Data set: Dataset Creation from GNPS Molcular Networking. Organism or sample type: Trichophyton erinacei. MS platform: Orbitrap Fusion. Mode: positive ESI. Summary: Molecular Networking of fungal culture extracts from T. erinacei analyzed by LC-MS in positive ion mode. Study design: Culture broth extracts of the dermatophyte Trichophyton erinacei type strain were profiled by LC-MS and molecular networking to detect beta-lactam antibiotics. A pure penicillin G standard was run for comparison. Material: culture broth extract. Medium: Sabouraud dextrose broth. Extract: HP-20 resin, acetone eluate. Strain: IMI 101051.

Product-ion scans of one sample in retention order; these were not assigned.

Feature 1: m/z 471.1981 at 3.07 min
low | 300.0500 / 318.1060 / 325.1131 / 379.1660 / 437.0851 / 453.1381
mid | 317.1790 / 436.1500 / 455.1850
top | 454.1750

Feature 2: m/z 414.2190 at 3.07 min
low | 183.0770 / 187.0090 / 189.2010 / 204.1580 / 211.1160 / 268.1441 / 301.0211 / 339.1151 / 369.1980
mid | 244.0691 / 300.1511 / 318.1041 / 398.1031
high | 397.1291
top | 317.1880

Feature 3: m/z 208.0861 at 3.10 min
low | 81.0590 / 126.0961 / 140.0451 / 164.9841
mid | 110.0941 / 112.1451 / 152.0811 / 162.1261 / 180.2111 / 190.1211
high | 109.0371 / 124.0800
top | 164.1131

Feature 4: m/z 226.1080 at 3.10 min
low | 84.0461 / 97.0800 / 113.0421 / 162.1101 / 169.1381 / 179.1531 / 190.0931 / 198.0951 / 208.9930
mid | 100.0661 / 178.1391 / 197.1221
high | 112.0531 / 136.0541 / 196.0591
top | 208.1201

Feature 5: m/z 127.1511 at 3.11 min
low | 100.0651
mid | 69.9451 / 98.0821
high | 82.0971
top | 99.0501

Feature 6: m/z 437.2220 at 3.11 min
low | 155.0121 / 213.1311 / 323.1601 / 324.0871 / 340.3061 / 351.1070 / 420.1530
mid | 251.1471 / 270.1411 / 350.1221 / 419.1631
high | 212.1661
top | 269.2010

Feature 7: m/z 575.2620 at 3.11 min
mid | 235.1191 / 419.2270 / 432.2931 / 461.3151 / 464.4111 / 476.3011 / 505.1660 / 509.1841 / 540.2941 / 547.2640 / 559.2471
high | 508.1811 / 539.2281
top | 234.2191 / 538.2211 / 556.1901 / 557.2311 / 558.2571

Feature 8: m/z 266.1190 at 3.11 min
low | 122.1351 / 135.1231 / 146.1121 / 164.1171 / 188.1251 / 247.1971
mid | 105.1211 / 249.0000
high | 134.1231
top | 248.1160

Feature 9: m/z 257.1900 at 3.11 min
low | 138.0681 / 175.1001 / 213.1221
mid | 110.1121
high | 240.1461
top | 212.1311

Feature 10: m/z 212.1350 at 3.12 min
low | 70.1020 / 134.0831 / 144.0901 / 168.0991 / 184.0111 / 195.9571
mid | 121.1100 / 185.1131
high | 83.0531 / 130.0711
top | 120.1041 / 183.1621 / 195.0841

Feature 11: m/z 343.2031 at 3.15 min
low | 190.0241 / 268.8990 / 286.0580
mid | 127.1161 / 268.0760
high | 155.0950
top | 189.1481

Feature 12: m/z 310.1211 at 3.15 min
low | 120.0861 / 132.1351 / 178.0961
mid | 166.0821 / 264.0930 / 282.1280 / 293.0161
top | 292.1080

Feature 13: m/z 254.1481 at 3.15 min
low | 227.0160
mid | 155.0241
top | 226.2001

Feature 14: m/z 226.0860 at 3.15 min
low | 126.1180 / 128.0580 / 140.0690 / 148.0070 / 155.8761 / 182.9080 / 198.1561
mid | 209.0090
high | 72.0341
top | 155.0460

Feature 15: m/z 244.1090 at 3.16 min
low | 226.1041
mid | 171.0611 / 199.0921
top | 198.0661

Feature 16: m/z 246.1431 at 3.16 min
low | 174.1491 / 182.1511 / 229.1871
mid | 97.0701 / 112.0511 / 158.1121 / 172.0241 / 184.0300 / 186.0160 / 198.1601 / 200.0641 / 202.1041 / 210.1281 / 217.1341
high | 156.0710 / 199.1080 / 228.1250
top | 216.1791

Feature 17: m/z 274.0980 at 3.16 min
low | 186.0220 / 204.0621 / 214.1321 / 228.0580 / 229.0571 / 230.0341 / 232.1051 / 244.0951 / 245.2151 / 246.1140 / 247.0000
mid | 217.0081 / 257.1131
high | 256.1271
top | 216.1270

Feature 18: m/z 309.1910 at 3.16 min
low | 151.0921 / 165.0941 / 210.9941 / 291.1891
mid | 150.1071 / 210.1231 / 264.1371
high | 164.1161 / 196.1351
top | 263.2041

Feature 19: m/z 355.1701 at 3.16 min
low | 196.0380 / 211.1741 / 213.0960 / 242.0731 / 284.1100 / 296.9980 / 301.1960 / 309.1941 / 310.2001 / 311.1810 / 327.3151 / 328.1230
mid | 289.1571 / 308.1421 / 319.1371 / 338.1131
high | 337.1550
top | 307.1391

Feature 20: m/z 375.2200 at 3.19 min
low | 310.1660 / 339.2121 / 356.1861 / 358.1910
mid | 231.1501
high | 309.1811
top | 357.2151

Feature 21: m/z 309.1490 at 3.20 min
low | 165.1201
mid | 150.0731 / 210.0891 / 264.1731
high | 164.0961 / 196.1271
top | 263.2031

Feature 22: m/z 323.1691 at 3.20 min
low | 166.0721 / 180.1211 / 195.0380 / 210.1730 / 234.2050 / 252.0750 / 253.9801 / 276.1400 / 278.1251 / 280.0580 / 296.0621 / 307.1000
mid | 209.0101 / 226.0361 / 295.1311 / 305.1880 / 306.1471
top | 208.0871

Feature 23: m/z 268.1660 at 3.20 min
low | 238.8131
mid | 86.0551 / 155.0881
top | 240.1051

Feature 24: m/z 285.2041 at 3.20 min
low | 86.0491 / 214.2671 / 267.1501
mid | 183.0730 / 212.0181 / 268.1320
high | 143.1141 / 200.1721
top | 211.1191

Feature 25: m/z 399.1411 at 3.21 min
low | 116.1210 / 142.0231 / 174.0291 / 199.2211 / 285.1121 / 286.9991 / 303.1121 / 370.1850
mid | 171.1131 / 227.0271 / 284.1291 / 296.1041 / 302.0940 / 363.0860 / 381.0700
high | 173.1221
top | 286.0681

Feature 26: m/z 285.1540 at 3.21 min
low | 166.0551 / 172.0801 / 172.8711 / 189.0221 / 212.1390 / 257.0261
mid | 116.1461 / 171.0841 / 268.1051
top | 115.1221

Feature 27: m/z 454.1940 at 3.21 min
low | 284.0781 / 297.0940 / 311.0861 / 313.3141 / 341.1420 / 351.2220 / 354.1931 / 359.0941 / 384.4271 / 409.1900
mid | 382.1920 / 408.1601 / 427.2231 / 437.2121
high | 425.2601 / 436.2101
top | 426.2161 / 435.1641

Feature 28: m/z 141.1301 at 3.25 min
low | 98.0950 / 114.0911 / 123.0630 / 124.0241
high | 69.9831
top | 113.0771

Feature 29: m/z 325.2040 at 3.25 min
low | 197.0871 / 250.1361
mid | 169.1301 / 226.1081 / 254.2041 / 298.1720
top | 297.2021

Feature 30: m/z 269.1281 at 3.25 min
low | 212.1941 / 252.0020
mid | 127.0461
high | 115.1521 / 155.0491
top | 251.1121

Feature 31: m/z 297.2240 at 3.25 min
low | 124.1101 / 128.9761 / 170.0901 / 183.1300 / 201.1761 / 224.1391 / 227.1400 / 279.1320
mid | 115.1051 / 141.0881 / 196.0830 / 254.1681 / 280.1590
high | 200.1790
top | 169.0691 / 195.1811 / 223.1141 / 226.1311

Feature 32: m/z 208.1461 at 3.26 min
low | 81.0441 / 82.0070 / 84.0301 / 124.9940 / 126.1150 / 165.0621 / 191.0331
mid | 100.0951 / 112.1191 / 140.0751 / 152.0870 / 162.1171 / 190.0831
high | 109.0601 / 110.0401 / 124.0751 / 180.1221
top | 164.0511

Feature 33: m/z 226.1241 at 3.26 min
low | 140.0451 / 141.0781 / 169.1050 / 179.0441 / 198.0671
mid | 84.0581 / 97.0040 / 162.0741 / 178.1051 / 183.0721 / 190.0990 / 209.0800
high | 100.1231 / 136.1030 / 197.1120
top | 112.1001 / 196.1231 / 208.1141

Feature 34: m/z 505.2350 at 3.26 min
low | 220.0411 / 238.1501 / 268.1730 / 421.2041 / 459.2200 / 468.1541 / 469.2240 / 478.2141 / 486.2541 / 488.2491
mid | 438.1891 / 449.1950 / 477.2281 / 487.2121
high | 420.2281
top | 448.2430

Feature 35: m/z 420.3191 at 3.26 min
low | 184.1101 / 208.1291 / 236.1681 / 239.1471 / 307.1601 / 402.2010
mid | 153.1271 / 210.1571 / 220.1811 / 336.1100 / 393.2590
high | 183.1621 / 238.1371
top | 335.1641 / 392.2210

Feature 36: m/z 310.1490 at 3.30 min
low | 120.1301 / 132.0561 / 178.1141 / 265.0400
mid | 166.0581 / 264.0751 / 282.1100 / 293.1721
top | 292.1630

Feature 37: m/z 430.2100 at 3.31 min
low | 286.1441 / 365.1611 / 395.2101 / 411.0970 / 413.1331
mid | 315.1141 / 376.1381 / 412.1871
high | 394.1931
top | 364.1880

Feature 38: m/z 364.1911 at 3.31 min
low | 222.2291 / 291.2050 / 296.0780
mid | 221.1111 / 250.1341 / 252.0300
top | 249.1611 / 251.0911

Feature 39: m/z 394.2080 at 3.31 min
low | 231.0921 / 249.0681 / 252.1141 / 261.8690 / 297.0750 / 365.1620 / 375.1380
mid | 251.1691 / 261.0580 / 280.0681 / 281.0601 / 296.1511 / 364.1400 / 377.1620
high | 279.0710
top | 376.1341

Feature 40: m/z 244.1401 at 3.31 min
low | 226.1000
mid | 171.0951 / 199.0221
top | 198.1091

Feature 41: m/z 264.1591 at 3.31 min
low | 120.1310 / 132.0431 / 160.0091 / 217.0351 / 247.1111
mid | 236.0901
high | 246.1371
top | 235.0920

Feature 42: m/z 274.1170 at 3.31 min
low | 188.0501 / 202.9450 / 231.0890
mid | 202.1341 / 213.0201 / 215.0281 / 217.0560 / 227.1501 / 228.0891 / 229.1631 / 244.0930 / 247.1010 / 255.2131
high | 216.1170 / 245.1491 / 246.1321 / 256.1340
top | 257.1001

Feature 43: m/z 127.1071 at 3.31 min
low | 100.0150
mid | 69.9981
high | 82.0891
top | 99.1120

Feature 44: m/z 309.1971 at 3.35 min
low | 135.0170 / 165.0901 / 196.9271 / 211.0760
mid | 150.0801 / 210.1241 / 264.1170
high | 164.1131 / 196.0771
top | 263.2090

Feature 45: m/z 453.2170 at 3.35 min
low | 254.1991 / 297.2251 / 323.6631 / 325.1310 / 341.1711 / 352.1880 / 354.1280 / 383.1501 / 407.3791
mid | 311.1520 / 351.1551 / 382.1880 / 408.2850
high | 425.2001 / 426.1900 / 436.1521
top | 435.2140

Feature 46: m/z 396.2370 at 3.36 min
low | 169.1961 / 197.0501 / 240.1151 / 250.1701 / 299.2460 / 325.2180 / 326.2480 / 351.1211 / 352.2350
mid | 254.1231 / 297.1460 / 369.1371 / 378.1131
top | 368.2050

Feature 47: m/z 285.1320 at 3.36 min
low | 172.0701 / 269.2180
mid | 116.0641 / 171.0691 / 189.1530 / 268.1181
top | 115.0871

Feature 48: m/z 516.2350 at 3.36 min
low | 279.1060 / 324.1501 / 336.1461 / 416.0921 / 419.2910 / 429.1920 / 434.1800
mid | 238.1261 / 245.1511 / 352.1601 / 387.1901 / 453.2041 / 499.1990
high | 323.2151 / 415.2110 / 498.2301
top | 351.1261 / 452.2371

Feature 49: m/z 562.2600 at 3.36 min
mid | 278.0930 / 417.1190 / 434.2380 / 445.1301 / 492.2551 / 493.0460 / 499.2531 / 507.0070 / 514.1841 / 515.2510 / 525.1750 / 534.2291 / 535.3431
high | 498.2150 / 543.2000 / 544.1281 / 545.1541
top | 491.2660

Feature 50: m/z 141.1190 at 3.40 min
low | 84.0311 / 112.0171 / 114.1340 / 123.0480
mid | 97.9861 / 124.1140
high | 70.0511
top | 96.0711 / 113.1191

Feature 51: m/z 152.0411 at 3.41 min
low | 110.1190 / 123.1150
mid | 108.9931 / 124.0681 / 133.0430
top | 134.0841

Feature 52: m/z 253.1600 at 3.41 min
low | 122.1550 / 139.0941 / 193.0920 / 194.1681 / 197.0801 / 208.2121 / 209.2331 / 212.1301 / 226.1251 / 235.1331 / 237.1970
mid | 138.0481 / 183.1520
high | 182.1760 / 211.1541 / 225.1591 / 236.1311
top | 210.1870

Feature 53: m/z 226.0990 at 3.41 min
low | 113.0641 / 127.0851 / 141.0511 / 179.0761
mid | 84.0911 / 97.0121 / 162.0801 / 169.0901 / 183.0991 / 190.0830 / 198.0481
high | 178.0871 / 197.1560
top | 100.1021 / 112.1121 / 136.1091 / 196.0761 / 208.1271

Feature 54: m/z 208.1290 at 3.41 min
low | 81.0391 / 84.0551 / 125.1621 / 126.0511 / 147.0850 / 163.0981 / 165.0791 / 191.0530
mid | 100.0931 / 110.0631 / 112.0951 / 140.0610 / 152.0341 / 162.0600 / 180.1151 / 190.0981
high | 109.0561
top | 164.0881

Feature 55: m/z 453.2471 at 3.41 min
low | 297.1790 / 311.1940 / 325.1860 / 355.1060 / 382.1781 / 409.0760 / 424.2600
mid | 408.2261 / 426.2331 / 434.3911 / 436.2671
high | 354.2111
top | 425.2491 / 435.2270

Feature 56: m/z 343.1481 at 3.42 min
low | 188.1621 / 225.9841 / 326.2870
mid | 325.0600
high | 127.1011
top | 155.0261 / 189.2011 / 268.1931

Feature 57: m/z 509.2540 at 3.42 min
low | 396.0770 / 425.1440 / 426.1050 / 435.1691 / 464.2551
mid | 424.3260 / 428.1251 / 445.2050 / 446.2570 / 473.1680 / 474.0990 / 482.1911 / 493.1951 / 500.1251
high | 481.1610 / 490.1381 / 492.1650
top | 491.1161

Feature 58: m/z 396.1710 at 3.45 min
mid | 211.1180 / 322.1730 / 327.1721 / 336.0851 / 347.0981 / 350.0651 / 351.0550 / 360.2630 / 361.1571 / 366.1310 / 367.1970 / 369.1281 / 380.0850
high | 353.1530 / 377.1740 / 379.0650
top | 368.2061 / 378.1711

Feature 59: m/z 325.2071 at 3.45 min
low | 170.1260 / 197.1451
mid | 169.1541 / 226.0531 / 250.0680 / 254.1441 / 298.2220
top | 297.1940

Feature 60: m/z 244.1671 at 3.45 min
low | 141.0670 / 156.0481 / 198.0781
mid | 169.1190 / 187.0261 / 217.2620 / 226.1451 / 227.1951
high | 127.0711
top | 155.0661
